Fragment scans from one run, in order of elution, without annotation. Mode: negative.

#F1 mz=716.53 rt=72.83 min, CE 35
m/e,abundance [%]
255.16,43.5
256.25,9.5
279.18,58.7
280.44,10.8
281.21,100.0
282.23,15.2
452.18,22.4
453.15,5.4

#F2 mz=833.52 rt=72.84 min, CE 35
m/e,abundance [%]
240.91,19.2
255.24,40.5
279.21,27.5
296.91,15.9
391.18,66.2
415.16,12.9
553.15,100.0
554.20,29.1
571.28,21.2
577.23,29.2

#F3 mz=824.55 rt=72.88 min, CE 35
m/e,abundance [%]
279.24,8.0
764.31,100.0
765.42,33.3
777.11,7.7

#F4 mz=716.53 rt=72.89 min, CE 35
m/e,abundance [%]
253.13,4.4
255.15,48.8
256.21,7.0
279.17,66.9
280.17,9.8
281.12,100.0
282.21,8.0
452.20,25.0
453.31,4.8
699.53,4.2

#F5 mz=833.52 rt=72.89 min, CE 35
m/e,abundance [%]
240.87,12.6
255.25,32.3
279.25,15.2
296.97,9.7
391.14,59.9
415.03,14.2
553.18,100.0
554.17,21.6
571.18,23.3
577.14,30.5

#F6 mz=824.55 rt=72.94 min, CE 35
m/e,abundance [%]
279.19,8.2
764.34,100.0
765.37,32.1
776.80,3.6
777.75,3.9

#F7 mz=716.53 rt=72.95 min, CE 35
m/e,abundance [%]
253.12,3.7
255.21,49.7
256.24,9.2
279.20,71.0
280.36,17.1
281.20,100.0
282.25,12.8
452.18,26.9
453.22,5.0
699.62,4.0

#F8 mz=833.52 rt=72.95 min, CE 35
m/e,abundance [%]
240.94,17.8
255.15,41.5
279.19,18.2
297.08,14.7
391.10,64.3
392.18,11.8
553.17,100.0
554.17,21.4
571.27,13.4
577.26,22.2

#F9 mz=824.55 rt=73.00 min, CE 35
m/e,abundance [%]
279.24,5.1
764.22,100.0
765.40,31.3
776.82,6.2

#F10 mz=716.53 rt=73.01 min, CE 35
m/e,abundance [%]
253.37,3.1
255.19,45.4
256.26,5.4
279.23,71.0
280.22,12.4
281.18,100.0
282.30,13.8
452.17,21.4
453.34,5.1

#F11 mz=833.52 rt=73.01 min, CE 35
m/e,abundance [%]
255.19,35.5
279.27,30.6
296.97,17.5
391.18,68.7
415.20,17.1
553.18,100.0
554.22,26.5
571.35,19.5
577.20,42.6
600.40,12.9

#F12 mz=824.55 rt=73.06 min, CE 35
m/e,abundance [%]
279.23,6.8
764.24,100.0
765.32,28.9
777.03,6.9

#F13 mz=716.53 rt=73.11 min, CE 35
m/e,abundance [%]
253.15,4.8
255.28,40.1
256.32,5.8
279.17,63.5
280.12,10.1
281.19,100.0
282.28,8.0
452.17,16.4
453.18,5.1
669.72,4.4

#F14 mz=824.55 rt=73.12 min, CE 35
m/e,abundance [%]
279.18,4.1
764.29,100.0
765.37,30.0
777.17,3.3

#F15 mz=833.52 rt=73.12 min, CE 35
m/e,abundance [%]
255.18,41.8
279.11,25.6
297.00,19.7
391.03,79.0
553.22,100.0
554.27,28.9
571.15,38.7
577.35,27.7
578.39,14.7
599.33,14.9

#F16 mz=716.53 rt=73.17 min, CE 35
m/e,abundance [%]
253.32,4.3
255.19,56.2
256.31,6.9
279.22,58.2
280.30,13.7
281.31,100.0
282.22,12.8
452.22,27.4
453.26,6.2

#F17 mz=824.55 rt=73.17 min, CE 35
m/e,abundance [%]
279.16,7.4
764.30,100.0
765.32,31.5
777.22,4.5

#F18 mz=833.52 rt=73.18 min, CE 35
m/e,abundance [%]
241.05,14.4
255.15,32.1
279.16,13.1
391.11,52.7
415.34,9.1
553.21,100.0
554.26,13.6
571.34,22.0
572.35,8.5
577.17,16.0

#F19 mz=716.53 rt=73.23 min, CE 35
m/e,abundance [%]
253.23,5.2
255.15,44.3
256.28,6.6
279.16,60.4
280.15,8.8
281.20,100.0
282.24,11.5
452.30,25.0
453.18,4.5

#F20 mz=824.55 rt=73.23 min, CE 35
m/e,abundance [%]
279.22,7.3
764.31,100.0
765.43,26.2
777.01,5.3

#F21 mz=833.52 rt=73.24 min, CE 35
m/e,abundance [%]
240.99,13.7
255.18,41.9
279.22,17.5
297.04,16.1
391.05,64.1
392.16,12.6
553.21,100.0
554.33,21.5
571.07,18.2
577.24,24.3

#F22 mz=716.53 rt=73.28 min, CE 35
m/e,abundance [%]
255.18,49.4
256.15,9.6
279.17,77.4
280.38,18.3
281.18,100.0
282.19,13.1
452.23,24.2
453.20,5.9
478.20,5.3

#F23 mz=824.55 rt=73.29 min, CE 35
m/e,abundance [%]
279.25,6.5
764.29,100.0
765.27,32.0
776.97,5.3

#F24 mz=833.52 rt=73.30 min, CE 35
m/e,abundance [%]
240.99,20.0
255.26,32.0
279.24,25.4
297.00,14.5
391.06,60.8
415.11,8.9
553.12,100.0
554.20,16.9
571.24,17.3
577.28,25.6

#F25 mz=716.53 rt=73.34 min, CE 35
m/e,abundance [%]
253.27,5.0
255.17,56.8
256.15,6.2
279.22,80.9
280.25,11.4
281.18,100.0
282.33,10.5
452.18,25.5
453.38,5.9

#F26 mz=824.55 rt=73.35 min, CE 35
m/e,abundance [%]
279.15,5.1
764.28,100.0
765.32,28.4
776.96,3.8

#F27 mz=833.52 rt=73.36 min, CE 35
m/e,abundance [%]
241.05,20.4
255.24,39.2
279.16,26.0
297.02,14.8
391.09,62.8
415.11,9.6
553.26,100.0
554.37,26.1
571.33,17.8
577.33,17.5

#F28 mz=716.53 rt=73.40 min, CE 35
m/e,abundance [%]
253.15,4.6
255.16,58.4
256.22,10.5
279.17,76.6
280.39,19.6
281.19,100.0
282.27,14.8
452.23,35.6
453.29,4.3
478.10,3.1

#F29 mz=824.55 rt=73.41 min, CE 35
m/e,abundance [%]
279.27,5.0
764.27,100.0
765.33,26.3
776.78,4.3
777.41,3.6
778.21,3.1

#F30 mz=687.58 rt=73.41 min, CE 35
m/e,abundance [%]
641.52,100.0
642.63,32.3

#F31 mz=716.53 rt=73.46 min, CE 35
m/e,abundance [%]
255.19,46.6
256.26,7.9
279.20,65.0
280.30,13.0
281.23,100.0
282.36,9.4
452.10,30.0
453.14,4.8

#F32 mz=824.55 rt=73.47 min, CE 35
m/e,abundance [%]
279.25,5.6
764.22,100.0
765.24,30.1
777.03,3.8

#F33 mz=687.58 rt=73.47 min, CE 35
m/e,abundance [%]
641.52,100.0
642.63,32.8

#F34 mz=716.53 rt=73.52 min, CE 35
m/e,abundance [%]
253.18,6.0
255.13,42.7
256.13,6.3
279.21,69.0
280.31,15.8
281.19,100.0
282.17,7.1
434.13,3.2
452.13,30.4
453.24,5.1

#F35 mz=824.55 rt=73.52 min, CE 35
m/e,abundance [%]
279.21,5.1
763.66,5.8
764.28,100.0
765.27,34.7
777.03,5.2

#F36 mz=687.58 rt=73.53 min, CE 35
m/e,abundance [%]
641.51,100.0
642.54,36.6

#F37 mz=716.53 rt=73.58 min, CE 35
m/e,abundance [%]
253.22,7.0
255.28,51.2
256.28,7.6
279.23,68.9
280.23,16.9
281.16,100.0
282.25,12.7
452.18,32.9
453.19,6.7
476.01,3.0

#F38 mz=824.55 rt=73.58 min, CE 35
m/e,abundance [%]
279.29,5.6
763.66,6.4
764.32,100.0
765.36,28.1
776.91,4.6

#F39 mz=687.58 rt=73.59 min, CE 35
m/e,abundance [%]
641.52,100.0
642.63,27.8

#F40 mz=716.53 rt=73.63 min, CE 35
m/e,abundance [%]
255.22,44.8
256.19,7.9
279.21,72.5
280.46,23.2
281.20,100.0
282.27,10.1
452.19,29.0
453.27,8.2

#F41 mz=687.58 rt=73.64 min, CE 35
m/e,abundance [%]
641.48,100.0
642.53,31.1

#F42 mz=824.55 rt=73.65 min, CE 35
m/e,abundance [%]
279.26,4.6
764.25,100.0
765.29,32.0
776.78,6.9

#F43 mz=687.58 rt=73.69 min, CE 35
m/e,abundance [%]
641.52,100.0
642.51,26.2

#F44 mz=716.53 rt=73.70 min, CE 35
m/e,abundance [%]
255.18,51.7
256.22,6.4
279.21,73.3
280.22,14.1
281.18,100.0
282.24,11.4
283.22,4.7
452.12,21.9
453.26,4.4

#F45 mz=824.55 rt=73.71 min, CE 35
m/e,abundance [%]
279.20,4.3
764.28,100.0
765.41,28.7
776.73,3.3
777.77,3.1

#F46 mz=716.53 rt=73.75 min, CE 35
m/e,abundance [%]
255.20,45.7
256.31,7.4
279.17,76.9
280.19,14.0
281.27,100.0
282.26,11.6
434.28,3.6
452.13,24.9
453.30,4.8

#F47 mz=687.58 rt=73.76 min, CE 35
m/e,abundance [%]
641.51,100.0
642.63,34.9

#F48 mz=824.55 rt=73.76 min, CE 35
m/e,abundance [%]
279.22,3.9
764.26,100.0
765.33,31.1
776.80,3.4

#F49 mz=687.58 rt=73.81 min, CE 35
m/e,abundance [%]
641.45,100.0
642.46,35.9

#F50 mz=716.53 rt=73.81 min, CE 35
m/e,abundance [%]
253.04,3.8
255.19,56.5
256.21,7.9
279.18,76.5
280.13,16.4
281.21,100.0
282.29,13.0
452.22,27.4
453.27,6.0
478.27,5.9

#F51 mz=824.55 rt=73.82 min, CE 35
m/e,abundance [%]
279.27,5.3
764.34,100.0
765.35,30.8
776.77,4.3

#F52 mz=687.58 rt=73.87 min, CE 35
m/e,abundance [%]
641.52,100.0
642.53,30.3

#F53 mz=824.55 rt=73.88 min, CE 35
m/e,abundance [%]
279.20,4.4
764.26,100.0
765.25,31.5
776.79,4.1

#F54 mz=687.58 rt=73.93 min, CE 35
m/e,abundance [%]
641.53,100.0
642.56,29.2

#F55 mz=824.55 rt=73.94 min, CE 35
m/e,abundance [%]
764.27,100.0
765.31,31.2

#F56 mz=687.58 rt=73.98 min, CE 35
m/e,abundance [%]
641.50,100.0
642.59,29.7

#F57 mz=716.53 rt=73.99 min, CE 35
m/e,abundance [%]
255.16,50.6
256.25,11.3
279.17,89.7
280.39,21.6
281.15,100.0
282.30,8.7
452.19,35.3
453.39,4.3

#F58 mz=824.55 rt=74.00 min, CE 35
m/e,abundance [%]
279.24,3.8
764.28,100.0
765.36,33.0
777.80,3.8

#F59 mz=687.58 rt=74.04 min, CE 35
m/e,abundance [%]
641.54,100.0
642.66,30.4

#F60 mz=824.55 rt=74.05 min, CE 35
m/e,abundance [%]
279.19,4.5
764.30,100.0
765.40,30.6

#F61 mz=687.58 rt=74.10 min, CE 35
m/e,abundance [%]
641.55,100.0
642.64,24.4

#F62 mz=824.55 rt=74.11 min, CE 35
m/e,abundance [%]
764.32,100.0
765.28,30.5
776.64,4.2

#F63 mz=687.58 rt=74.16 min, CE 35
m/e,abundance [%]
641.50,100.0
642.58,29.0

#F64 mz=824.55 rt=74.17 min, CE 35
m/e,abundance [%]
279.29,4.5
764.26,100.0
765.36,32.6

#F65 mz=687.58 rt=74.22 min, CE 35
m/e,abundance [%]
641.50,100.0
642.50,29.6

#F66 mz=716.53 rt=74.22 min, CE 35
m/e,abundance [%]
253.29,3.5
255.16,39.9
256.21,9.4
279.15,100.0
280.15,20.5
281.17,88.9
282.33,8.7
452.18,23.7
453.32,8.1

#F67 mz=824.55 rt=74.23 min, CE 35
m/e,abundance [%]
279.25,3.7
764.32,100.0
765.27,29.2

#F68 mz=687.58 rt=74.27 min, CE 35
m/e,abundance [%]
641.51,100.0
642.55,28.3

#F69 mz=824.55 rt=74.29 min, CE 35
m/e,abundance [%]
279.15,3.9
764.28,100.0
765.30,41.3
776.81,6.8

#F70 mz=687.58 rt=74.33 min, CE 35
m/e,abundance [%]
641.52,100.0
642.55,27.5

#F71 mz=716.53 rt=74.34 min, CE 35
m/e,abundance [%]
253.13,6.3
255.20,48.5
256.33,5.4
279.15,82.6
280.19,21.4
281.17,100.0
282.15,10.6
452.16,29.9
453.36,6.8
699.48,3.4

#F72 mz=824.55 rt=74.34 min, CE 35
m/e,abundance [%]
764.27,100.0
765.33,30.4
777.32,4.3

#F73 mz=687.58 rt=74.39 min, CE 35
m/e,abundance [%]
641.51,100.0
642.61,32.3

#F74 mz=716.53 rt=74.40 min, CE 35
m/e,abundance [%]
253.26,3.6
255.18,52.4
256.15,7.8
279.31,93.6
280.18,15.4
281.17,100.0
282.26,8.9
452.15,29.2
453.28,5.5
700.64,3.8

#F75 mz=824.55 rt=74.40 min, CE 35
m/e,abundance [%]
279.24,3.9
764.24,100.0
765.40,33.1

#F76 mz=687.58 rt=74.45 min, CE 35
m/e,abundance [%]
641.45,100.0
642.58,30.4

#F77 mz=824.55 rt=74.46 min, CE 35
m/e,abundance [%]
279.32,3.3
764.29,100.0
765.37,31.0

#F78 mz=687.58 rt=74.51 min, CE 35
m/e,abundance [%]
641.52,100.0
642.50,30.4

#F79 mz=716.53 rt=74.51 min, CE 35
m/e,abundance [%]
255.19,48.0
256.24,8.1
279.16,100.0
280.43,26.4
281.15,93.9
282.18,8.6
452.25,35.1
453.28,6.8
669.64,4.3
700.67,4.4

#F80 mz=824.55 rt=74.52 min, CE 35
m/e,abundance [%]
764.29,100.0
765.39,32.0
776.64,3.0

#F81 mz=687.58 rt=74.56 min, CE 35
m/e,abundance [%]
641.51,100.0
642.52,28.5

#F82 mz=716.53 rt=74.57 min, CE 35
m/e,abundance [%]
253.19,6.7
255.17,49.3
256.13,10.8
279.22,100.0
280.53,24.5
281.21,68.8
282.22,7.6
452.13,29.7
453.23,6.5

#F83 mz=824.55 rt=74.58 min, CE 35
m/e,abundance [%]
764.29,100.0
765.26,28.5

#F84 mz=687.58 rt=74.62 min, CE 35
m/e,abundance [%]
641.52,100.0
642.52,27.0

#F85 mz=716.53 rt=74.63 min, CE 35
m/e,abundance [%]
253.19,3.5
255.29,61.3
256.26,7.5
279.20,100.0
280.24,22.0
281.19,94.1
282.21,8.6
452.09,25.8
453.24,6.3

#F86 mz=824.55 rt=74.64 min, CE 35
m/e,abundance [%]
764.25,100.0
765.35,33.6

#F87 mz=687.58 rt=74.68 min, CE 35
m/e,abundance [%]
641.54,100.0
642.57,27.8

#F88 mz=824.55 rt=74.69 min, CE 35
m/e,abundance [%]
764.30,100.0
765.30,27.1

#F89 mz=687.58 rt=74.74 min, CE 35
m/e,abundance [%]
641.49,100.0
642.51,30.6

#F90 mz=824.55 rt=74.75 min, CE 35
m/e,abundance [%]
764.33,100.0
765.40,28.8
776.76,4.6

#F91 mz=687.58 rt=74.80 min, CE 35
m/e,abundance [%]
641.50,100.0
642.53,26.2

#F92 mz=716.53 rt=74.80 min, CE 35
m/e,abundance [%]
255.24,51.1
256.12,9.4
279.16,100.0
280.25,17.5
281.21,78.2
282.28,10.8
452.17,29.5
453.23,5.6
478.18,3.6

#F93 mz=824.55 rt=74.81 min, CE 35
m/e,abundance [%]
764.29,100.0
765.38,31.9

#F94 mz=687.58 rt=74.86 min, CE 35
m/e,abundance [%]
641.48,100.0
642.53,26.5

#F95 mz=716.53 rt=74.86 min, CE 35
m/e,abundance [%]
255.16,47.5
256.21,10.1
279.15,100.0
280.26,20.3
281.17,99.5
282.27,11.3
452.13,32.5
453.29,9.2
699.62,5.9
700.90,3.2

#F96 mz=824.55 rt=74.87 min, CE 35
m/e,abundance [%]
764.26,100.0
765.39,34.6
776.90,4.3

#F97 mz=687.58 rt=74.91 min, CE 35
m/e,abundance [%]
641.51,100.0
642.51,30.2

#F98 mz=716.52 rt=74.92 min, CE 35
m/e,abundance [%]
253.25,5.5
255.20,54.0
256.33,6.0
279.19,93.6
280.25,19.8
281.19,100.0
282.16,12.2
452.23,34.3
453.21,3.8

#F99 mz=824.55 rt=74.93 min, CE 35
m/e,abundance [%]
764.29,100.0
765.28,33.5

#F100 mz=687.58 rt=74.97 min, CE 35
m/e,abundance [%]
641.55,100.0
642.62,30.2

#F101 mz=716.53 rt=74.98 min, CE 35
m/e,abundance [%]
253.25,4.4
255.18,56.0
256.25,9.1
279.20,90.1
280.27,21.5
281.23,100.0
282.22,11.1
452.17,29.8
453.26,7.0
669.45,4.4

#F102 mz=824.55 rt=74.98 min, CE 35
m/e,abundance [%]
764.26,100.0
765.38,30.0

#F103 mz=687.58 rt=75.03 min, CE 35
m/e,abundance [%]
641.54,100.0
642.53,25.2

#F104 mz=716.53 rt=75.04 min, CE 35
m/e,abundance [%]
253.19,4.8
255.32,46.0
256.16,8.5
279.19,100.0
280.22,19.7
281.25,92.0
282.35,7.5
434.37,3.8
452.24,24.6
453.26,3.9

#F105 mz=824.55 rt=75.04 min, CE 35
m/e,abundance [%]
763.65,4.6
764.29,100.0
765.27,38.6

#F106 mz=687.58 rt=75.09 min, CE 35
m/e,abundance [%]
641.54,100.0
642.60,26.7

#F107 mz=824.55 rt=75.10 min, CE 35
m/e,abundance [%]
764.28,100.0
765.26,33.0
776.67,4.0

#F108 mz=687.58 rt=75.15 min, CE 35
m/e,abundance [%]
641.53,100.0
642.50,29.3

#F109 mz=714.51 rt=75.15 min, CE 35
m/e,abundance [%]
255.13,29.6
256.36,4.6
277.20,19.4
278.20,6.2
279.20,100.0
280.15,18.6
452.18,17.3
699.27,3.1

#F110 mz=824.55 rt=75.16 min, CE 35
m/e,abundance [%]
764.32,100.0
765.41,33.2
776.56,4.5
777.57,3.1

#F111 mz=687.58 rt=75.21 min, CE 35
m/e,abundance [%]
641.49,100.0
642.52,24.6

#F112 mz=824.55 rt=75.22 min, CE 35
m/e,abundance [%]
764.22,100.0
765.31,37.6
776.51,3.3

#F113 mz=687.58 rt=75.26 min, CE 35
m/e,abundance [%]
641.56,100.0
642.59,28.8

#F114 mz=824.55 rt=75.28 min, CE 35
m/e,abundance [%]
764.25,100.0
765.39,39.0

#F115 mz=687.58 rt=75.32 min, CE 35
m/e,abundance [%]
641.53,100.0
642.63,28.3

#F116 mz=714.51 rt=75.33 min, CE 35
m/e,abundance [%]
255.20,40.0
256.16,6.0
277.22,24.0
279.16,100.0
280.22,12.7
452.14,22.4
453.21,5.1
461.33,3.6

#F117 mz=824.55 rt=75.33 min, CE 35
m/e,abundance [%]
764.27,100.0
765.31,30.7

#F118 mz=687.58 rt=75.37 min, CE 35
m/e,abundance [%]
641.51,100.0
642.62,26.9
